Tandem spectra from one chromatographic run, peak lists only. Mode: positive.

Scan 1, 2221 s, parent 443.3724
              m/z RelativeIntensity
===================================
          73.0130                 5
          81.0670                 5
          90.9331                 7
         149.0670                21
         166.9061                14
         175.0870                 4
         221.1020                62
         239.0850               100
         281.0351                 4
         284.8780                 9
         299.0270                19
         354.8350                 4
         373.7000                 8
         387.3650                 4

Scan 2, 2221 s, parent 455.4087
              m/z RelativeIntensity
===================================
          56.9190                17
         138.1061                14
         148.9950                32
         166.9180                22
         202.0201                15
         213.0330                15
         231.1120               100
         285.1370                15
         343.2010                18
         357.9790                16
         377.1461                17
         385.9030                31
         413.4241                18
         437.2390                26

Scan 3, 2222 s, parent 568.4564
              m/z RelativeIntensity
===================================
          87.9291                 8
         102.0580                 6
         104.0990                 8
         109.0170                 8
         123.0700                22
         184.0661                13
         201.9900                 6
         311.1270                11
         328.6960                 7
         368.3101               100
         368.8130                 7
         487.1131                 6
         497.3311                 8
         515.5031                 8

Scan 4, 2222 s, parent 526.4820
              m/z RelativeIntensity
===================================
          88.9780                56
         102.0551                41
         133.0560                65
         183.9451                77
         185.0370                55
         202.1341                52
         325.7101                57
         331.1970                51
         375.7361               100
         400.9901                71
         426.3630                42
         442.9850                48
         476.4491                47
         508.4590                60

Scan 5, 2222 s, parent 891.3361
              m/z RelativeIntensity
===================================
          86.0770                26
         146.9711                32
         314.1801               100
         476.3631                11
         506.4450                17
         580.1960                12
         597.3611                12
         606.2310                19
         607.3391                17
         623.5660                99
         723.3030                12
         747.5570                28
         774.5900                16
         806.6420                91

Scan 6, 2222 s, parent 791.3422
              m/z RelativeIntensity
===================================
          86.1131                 4
         146.9260                 5
         183.9910               100
         184.9830                10
         185.9240                 7
         228.2150                 5
         315.1880                 5
         328.9960                 6
         621.3340                 6
         652.4270                 4
         669.7560                 4
         709.1020                 3
         734.6400                 5
         761.4910                 3

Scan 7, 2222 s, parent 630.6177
              m/z RelativeIntensity
===================================
          95.0870                 4
         202.0321                 4
         211.1490                 4
         252.2511                30
         262.0811                40
         264.2750               100
         280.1721                17
         282.2760                12
         356.8200                 6
         486.2870                 4
         506.7661                 5
         521.6690                 5
         548.7640                 6
         612.6241                24

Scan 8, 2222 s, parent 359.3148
              m/z RelativeIntensity
===================================
          57.0011                11
          71.0660                 9
          73.0330                 5
          80.9370                 6
          83.0441                 9
          91.0761                 5
          95.0600                 7
          97.1081                 5
          99.0540               100
         100.0360                36
         226.0270                 5
         269.1030                 5
         270.0360                10
         341.0921                10

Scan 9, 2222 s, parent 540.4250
              m/z RelativeIntensity
===================================
          89.0940                11
         123.0791                15
         133.1190                 9
         184.0210                 5
         202.9971                 7
         219.0670                 5
         279.1901                 6
         283.1871                17
         301.1930                 7
         327.2211                 7
         340.2701               100
         419.0891                 6
         487.3640                11
         506.5930                 9

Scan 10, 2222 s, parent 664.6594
              m/z RelativeIntensity
===================================
         278.2420                 9
         414.7420                25
         429.7750                13
         440.2950                11
         456.8230                27
         471.7590                18
         495.2850                40
         496.3321                99
         498.8770                29
         513.7900                29
         540.8621                39
         552.3790               100
         608.4641                47
         622.9470                37

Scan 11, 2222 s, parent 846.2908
              m/z RelativeIntensity
===================================
         148.9651                24
         166.9840                19
         184.0510                43
         221.0810                50
         224.9330                81
         238.8580                13
         239.2100               100
         280.8800                 9
         286.2880                58
         295.1330                90
         299.0020                64
         369.1800                33
         663.5980                12
         787.6200                 9

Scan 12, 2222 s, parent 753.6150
              m/z RelativeIntensity
===================================
          86.0581                 4
         184.0680               100
         185.0341                30
         186.0670                13
         570.5710                 7

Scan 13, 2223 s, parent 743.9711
              m/z RelativeIntensity
===================================
         184.1001               100
         412.7750                14
         413.8400                17
         455.8621                25
         470.7100                12
         484.8020                13
         497.8140                15
         511.8170                14
         512.8571                38
         539.9951                62
         578.7971                15
         620.7530                16
         621.3660                13
         621.9940                47

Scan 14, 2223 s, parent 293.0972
              m/z RelativeIntensity
===================================
          56.9140                 7
          58.9221                 6
          68.9911                 3
          81.0160                 4
          82.9940                 3
          85.0780                 3
         101.0280                50
         123.0250               100
         131.1520                 4
         149.0100                13
         197.1050                13
         201.2240                 3
         209.0650                 4
         237.1790                 5

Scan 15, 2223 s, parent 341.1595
              m/z RelativeIntensity
===================================
          54.9580                20
          57.0331                17
          71.0350                 6
          73.0421                57
          81.0760                 8
          91.0871                54
          93.0500                 3
          95.0950                 7
          96.9960                 4
          99.0831               100
         109.1130                 6
         269.2820                 4
         323.1850                 6
         324.9940                21

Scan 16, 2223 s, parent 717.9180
              m/z RelativeIntensity
===================================
         183.9950                55
         358.9220                42
         386.7510                59
         400.7390                25
         429.0511                38
         470.9130                59
         485.8250                33
         512.8810               100
         516.8691                33
         523.8470                31
         544.9731                32
         580.9200                49
         593.9320                24
         608.1191                29

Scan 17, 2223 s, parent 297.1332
              m/z RelativeIntensity
===================================
          54.9761                26
          56.8941                24
          69.0311                24
          72.9240                19
          80.9610                21
          83.0301                12
          91.0920                22
          95.0400                15
         224.9990                30
         226.0130                11
         227.0190               100
         229.0200                15
         281.0600                12
         283.0250                26

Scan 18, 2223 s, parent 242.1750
              m/z RelativeIntensity
===================================
          57.0520                70
          69.1000                34
          81.1030                34
          88.0351                62
         108.9951                34
         151.0500                38
         157.9840                82
         168.9651                35
         181.8551                42
         186.0440                39
         197.1641                52
         200.0110               100
         214.0991                54
         224.1390                42

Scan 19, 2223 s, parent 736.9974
              m/z RelativeIntensity
===================================
         102.1120                27
         184.1490                24
         357.1031                22
         384.8580                48
         467.9760                24
         468.5321                21
         468.9750                35
         483.9091                30
         510.8160                31
         511.2010                38
         538.0180                33
         552.9020                22
         619.9280               100
         659.0510                28

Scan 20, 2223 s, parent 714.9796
              m/z RelativeIntensity
===================================
         382.8580                29
         383.6650                94
         425.7820               100
         440.9710                31
         466.8570                30
         467.8260                82
         482.7531                28
         509.7250                74
         510.0771                30
         513.7220                29
         541.6510                28
         542.0001                30
         577.8970                74
         605.0190                82

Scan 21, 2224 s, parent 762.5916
              m/z RelativeIntensity
===================================
          86.0640                 4
         184.0891               100
         185.0381                22
         186.0150                11

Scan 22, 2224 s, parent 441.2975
              m/z RelativeIntensity
===================================
          57.0260                 6
          68.9820                 4
          84.9780                 7
          97.0960                 5
          99.0220               100
         109.1090                 5
         111.0570                 4
         149.0491                 5
         153.1670                 4
         159.0260                14
         180.9820                 5
         351.9030                29
         352.2191                18
         381.2520                15

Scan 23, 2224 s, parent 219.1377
              m/z RelativeIntensity
===================================
          54.9850                13
          83.1000                13
          83.9810                13
         100.0480               100
         101.0440                14
         111.0640                21
         112.0690                26
         128.1720                 7
         129.1071                 9
         130.0941                 7
         154.9960                 7
         156.0381                31
         172.9830                 7
         174.0380                19

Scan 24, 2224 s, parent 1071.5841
              m/z RelativeIntensity
===================================
         286.3230               100
         314.3670                74
         314.8600                 6
         426.9001                10
         441.0720                73
         452.8551                 5
         453.2470                 8
         473.0840                 8
         491.0670                97
         491.5451                 7
         508.8110                49
         509.3461                18
         758.3110                20
         786.3050                21

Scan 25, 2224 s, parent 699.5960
              m/z RelativeIntensity
===================================
          85.0330                29
         104.9581                98
         148.9980                59
         221.0780               100
         221.9991                91
         225.1680                96
         225.9981                77
         239.0080                84
         240.0681                52
         295.1430                86
         296.1181                51
         299.0481                61
         300.0860                53
         370.0660                38

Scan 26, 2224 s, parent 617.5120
              m/z RelativeIntensity
===================================
         356.9520                20
         357.7190                74
         384.3970                31
         384.8210                25
         385.6560               100
         400.9240                54
         427.7250                40
         428.0660                55
         469.6750                40
         469.9911                37
         511.9070                99
         526.8831                52
         554.0010                53
         599.4880                40

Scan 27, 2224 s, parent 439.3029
              m/z RelativeIntensity
===================================
          56.9210                 7
          69.0400                 2
          71.0650                 5
          74.0281                 2
          83.0071                 3
          85.0810                 3
         102.1060                 8
         120.9521                 3
         123.0870                 3
         327.1510                64
         379.2401                12
         383.1480                74
         421.3650                 6
         439.2981               100

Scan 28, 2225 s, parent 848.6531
              m/z RelativeIntensity
===================================
          86.0610                12
         102.1020                 9
         149.0691                 4
         184.0630               100
         225.0951                 8
         239.0490                 4
         300.1411                 4
         500.9341                 3
         549.4930                 5
         575.4670                 6
         665.4421                 8
         721.6540                 3
         789.5820                 6
         830.7501                 5

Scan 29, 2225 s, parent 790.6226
              m/z RelativeIntensity
===================================
          81.0121                 5
          95.1251                 9
         123.1661                 4
         184.0290               100
         185.0490                18
         186.0980                11
         263.2230                 4
         491.3720                17
         493.4670                59
         519.5220                39
         547.4650                 8
         573.4791                35
         601.6530                17
         731.5220                 4

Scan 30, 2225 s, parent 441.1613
              m/z RelativeIntensity
===================================
          71.0050                 3
          82.9081                 3
          95.0460                 3
          99.0581               100
         109.0440                 3
         110.9770                 4
         159.0161                 9
         265.2850                 4
         315.1060                 5
         352.1140                35
         356.6810                15
         381.2370                 9
         385.3520                 5
         423.3020                 3

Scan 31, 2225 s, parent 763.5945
              m/z RelativeIntensity
===================================
          86.1021                 8
         124.9280                 3
         184.0260               100
         184.9910                30
         185.9910                20
         187.0741                 4
         286.2080                 8

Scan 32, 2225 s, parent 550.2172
              m/z RelativeIntensity
===================================
         222.9620                 4
         225.9651                 6
         239.1760                 5
         240.0550                 8
         241.0110                10
         356.6710                22
         357.1450                 6
         383.6680                 4
         384.7770               100
         425.7251                 5
         426.8690                59
         468.8290                33
         497.2990                 5
         510.9050                15

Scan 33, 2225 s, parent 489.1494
              m/z RelativeIntensity
===================================
          72.9940                12
         105.0190               100
         119.0220                20
         122.9700                60
         148.9901                16
         167.0201                13
         377.2310                12
         393.2701                12
         400.9010                26
         410.8480                18
         411.1590                38
         411.4620                13
         419.0250                43
         433.2411                13

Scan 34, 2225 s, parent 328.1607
              m/z RelativeIntensity
===================================
          57.0611                14
          68.9130                 5
          71.0100                 5
          73.9541                 4
          85.0640                 7
          98.9430                28
         221.0630                81
         225.0880                32
         226.9820                 9
         229.0010                 7
         230.1400                 6
         239.0831               100
         252.1070                 8
         310.1190                 6

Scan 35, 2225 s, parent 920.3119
              m/z RelativeIntensity
===================================
          91.0240                14
         148.9780                22
         167.0880                33
         221.0480                65
         225.0430                85
         239.0390               100
         294.8360                25
         295.1510                18
         299.0710                43
         354.7290                12
         575.4581                21
         766.6630                20
         776.5291                24
         835.6460                18

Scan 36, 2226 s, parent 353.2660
              m/z RelativeIntensity
===================================
          56.9410                97
          69.0470                45
          71.0960               100
          83.0010                80
          85.0230                54
          94.9960                31
          97.0920                72
          99.0490                79
         100.0700                58
         110.9200                47
         121.0920                43
         233.1771                41
         251.2840                43
         335.1141                37

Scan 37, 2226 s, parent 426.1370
              m/z RelativeIntensity
===================================
          70.9790                 5
          80.9810                 6
          85.0820                 5
         101.0310                23
         184.1691                 4
         229.0020                21
         270.9610                15
         348.9630                14
         354.6581                 8
         355.6740               100
         383.7921                28
         384.4480                 5
         397.7570                 5
         408.9320                 4

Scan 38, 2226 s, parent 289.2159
              m/z RelativeIntensity
===================================
          56.9060                28
          84.9820                29
          95.1161                36
          99.0450               100
         109.0110                19
         121.0220                53
         135.0820                22
         149.0810                36
         160.9751                19
         162.9830                26
         191.0620                18
         215.2691                28
         229.0571                31
         271.0981                66

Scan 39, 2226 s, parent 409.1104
              m/z RelativeIntensity
===================================
          56.9210                26
          70.8960                23
          83.0500                21
          85.0100                18
         100.9991                27
         123.0961                21
         127.1231                24
         164.9720                19
         228.9680               100
         271.0500               100
         348.9311                25
         352.7250                28
         373.2490                18
         391.1440                21

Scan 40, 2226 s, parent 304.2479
              m/z RelativeIntensity
===================================
          54.9530                 5
          56.9820                 7
          69.0251                43
          73.0141                 6
          98.9481                19
         108.9720                 5
         111.0810               100
         113.0430                15
         121.0360                 5
         143.1661                 8
         159.0710                 6
         215.0771                 7
         286.1080                 7
         287.0660                 4

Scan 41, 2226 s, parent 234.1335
              m/z RelativeIntensity
===================================
          55.0080                19
          56.9390                 7
          71.0040                 7
          83.0560                18
          89.0910                 8
          99.0690                10
         101.0670                18
         111.0960                59
         129.0490                12
         147.0170                 9
         155.0120                85
         173.0020                97
         198.9910                 9
         217.1280               100

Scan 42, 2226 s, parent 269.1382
              m/z RelativeIntensity
===================================
          54.9270                45
          57.0070                44
          68.9790                 8
          81.0891                10
          82.9871                15
          96.9961                 9
          99.0970               100
         100.0210                58
         125.9731                10
         158.0591                31
         210.1030                10
         211.2670                12
         227.8830                12
         228.2240                 8

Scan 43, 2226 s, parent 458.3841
              m/z RelativeIntensity
===================================
          56.9320                 8
          71.0661                11
          83.0291                 8
          88.0641                25
         109.1201                23
         127.0770               100
         152.9660                14
         180.9881                50
         185.1120                18
         199.1010                37
         203.1470                31
         308.2940                79
         352.4120                 7
         423.2101                 7

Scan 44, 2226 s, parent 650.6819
              m/z RelativeIntensity
===================================
         184.0941                 7
         252.2930                11
         264.1950                87
         282.3130               100
         300.3710                14
         368.3470                25
         382.8230                 7
         424.6561                 8
         466.8610                24
         481.9730                 7
         508.9131                14
         523.8830                12
         551.0471                37
         632.6620                79

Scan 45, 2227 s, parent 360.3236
              m/z RelativeIntensity
===================================
          81.0110                34
          95.0360                33
          97.0110                24
         109.1021                23
         129.0280               100
         149.0901                20
         163.1531                37
         163.9050                34
         174.9860                26
         185.0090                31
         230.9890                21
         255.2551                23
         301.1860                57
         343.0670                42

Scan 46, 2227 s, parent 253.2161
              m/z RelativeIntensity
===================================
          55.0060                22
          56.9491                83
          68.9530                27
          80.9790                31
          83.0611                26
          97.1031                30
          98.9751                60
         109.0830                29
         123.1040                41
         141.0320                43
         179.0960                36
         197.0910               100
         211.1041                24
         235.0950                22

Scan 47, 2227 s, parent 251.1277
              m/z RelativeIntensity
===================================
          56.9541                11
          59.0090               100
          81.0901                 4
          95.0100                13
          99.0510                19
         107.0340                 3
         109.0250                 3
         120.0400                 9
         121.0650                 3
         149.0060                26
         153.0790                 6
         191.0820                 5
         209.1700                 5
         233.0811                13

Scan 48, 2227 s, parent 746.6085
              m/z RelativeIntensity
===================================
          86.1150                 2
          95.1061                 3
         146.8960                 3
         184.0540               100
         185.1170                18
         186.0951                 4
         286.2271                 7
         287.1940                 9
         398.8910                 3
         601.4120                 2
         623.5800                11
         693.4401                 3

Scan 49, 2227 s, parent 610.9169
              m/z RelativeIntensity
===================================
          72.9991                18
         221.0220                16
         239.1400                35
         284.9861                15
         299.0201                17
         299.9810                18
         355.0511                67
         356.0030               100
         426.7531                23
         441.7921                19
         468.8711                20
         483.8850                19
         510.8240                41
         514.7220                17

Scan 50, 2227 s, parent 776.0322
              m/z RelativeIntensity
===================================
         315.3100                40
         384.7690                34
         426.8191                58
         441.8291                33
         468.8370                75
         484.0110                47
         510.8550               100
         514.8231                48
         542.8470                74
         552.8970                24
         578.8760                52
         592.0220                25
         606.0731                36
         715.9741                78

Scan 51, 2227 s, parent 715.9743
              m/z RelativeIntensity
===================================
         356.7560                34
         384.7820                83
         399.6760                22
         426.8250                96
         441.7831                40
         468.9260                86
         483.8450                34
         510.9620               100
         514.8040                45
         542.8491                40
         563.9680                15
         578.9180                63
         605.8071                20
         606.1331                29

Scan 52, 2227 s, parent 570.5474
              m/z RelativeIntensity
===================================
          66.9010                44
          69.0500                50
          71.0540                67
          81.0231                71
          82.9790                51
          85.0770                77
          95.0930                95
          97.0601                50
         111.1460                29
         121.1230                43
         123.1580                48
         135.0901                32
         225.2551               100
         272.3320                60

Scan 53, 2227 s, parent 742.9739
              m/z RelativeIntensity
===================================
         184.0311               100
         383.8130                16
         398.6611                15
         399.9120                14
         411.7860                25
         425.8351                15
         453.7350                40
         468.6610                39
         469.1081                18
         495.8531                46
         510.8810                71
         537.9070                94
         619.3221                21
         619.9150                81

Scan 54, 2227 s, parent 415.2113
              m/z RelativeIntensity
===================================
          71.0441                 2
          73.0601                 6
          73.9800                 7
          91.0250                 4
         119.1251               100
         120.0571                60
         129.0330                 3
         135.0800                 3
         216.0271                 4
         255.1651                 2
         327.2300                 2
         345.0011                 3
         345.3390                 3
         345.9780                10

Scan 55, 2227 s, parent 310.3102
              m/z RelativeIntensity
===================================
          55.0121                24
          56.9380                38
          59.0041                83
          59.9330                15
          68.9530                24
          71.0630                24
          81.0370                16
          83.0060                29
         101.0490               100
         109.0541                16
         111.0930                25
         114.1311                24
         122.9370                15
         275.0240                16

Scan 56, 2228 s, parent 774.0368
              m/z RelativeIntensity
===================================
         184.0780                83
         221.1160                46
         225.0080                51
         239.0970               100
         240.0170                47
         295.0561                37
         296.0540                25
         298.9760                43
         300.0300                33
         423.7371                29
         465.8340                33
         508.0380                28
         539.9410                60
         712.8911                26

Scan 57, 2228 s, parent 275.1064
              m/z RelativeIntensity
===================================
          95.0380                15
         105.0780               100
         109.1190                14
         121.0610                13
         123.0630                33
         148.9910                15
         151.0460                12
         165.1780                11
         175.1180                11
         177.1160                13
         187.0230                15
         197.1201                57
         201.1480                18
         257.2851                27

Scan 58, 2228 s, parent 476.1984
              m/z RelativeIntensity
===================================
         142.0510               100
         148.9410                18
         150.0360                18
         166.9600                30
         201.9960                19
         221.9760                23
         223.0770                22
         223.8451                18
         239.9720                26
         241.0270                38
         299.8361                18
         301.9341                32
         372.0910                50
         461.2000                27

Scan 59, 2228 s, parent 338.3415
              m/z RelativeIntensity
===================================
          57.0031               100
          71.0310                30
          83.1121                33
          85.0310                24
         100.0850                61
         111.0471                24
         121.0991                23
         123.1051                30
         182.1791                23
         210.2401                28
         213.1931                33
         227.2000                46
         249.1351                44
         267.2711                35

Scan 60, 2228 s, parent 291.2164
              m/z RelativeIntensity
===================================
          56.9851                34
          71.0471                12
          81.1000                12
          95.0180                18
         105.0260                27
         109.1240                15
         121.0170               100
         123.0380                27
         135.0350                13
         163.0470                12
         197.0520                39
         213.0970                17
         249.1150                12
         273.2340                18

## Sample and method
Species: Homo sapiens
Mass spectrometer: Orbitrap Eclipse
Sample: method: MS/MS in quadrupole linear ion trap; material: plasma (NIST SRM 1950 reference material)
Project: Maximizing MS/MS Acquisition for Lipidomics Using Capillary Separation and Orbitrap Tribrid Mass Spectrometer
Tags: lipidomics, nanoLC, tribrid instrument
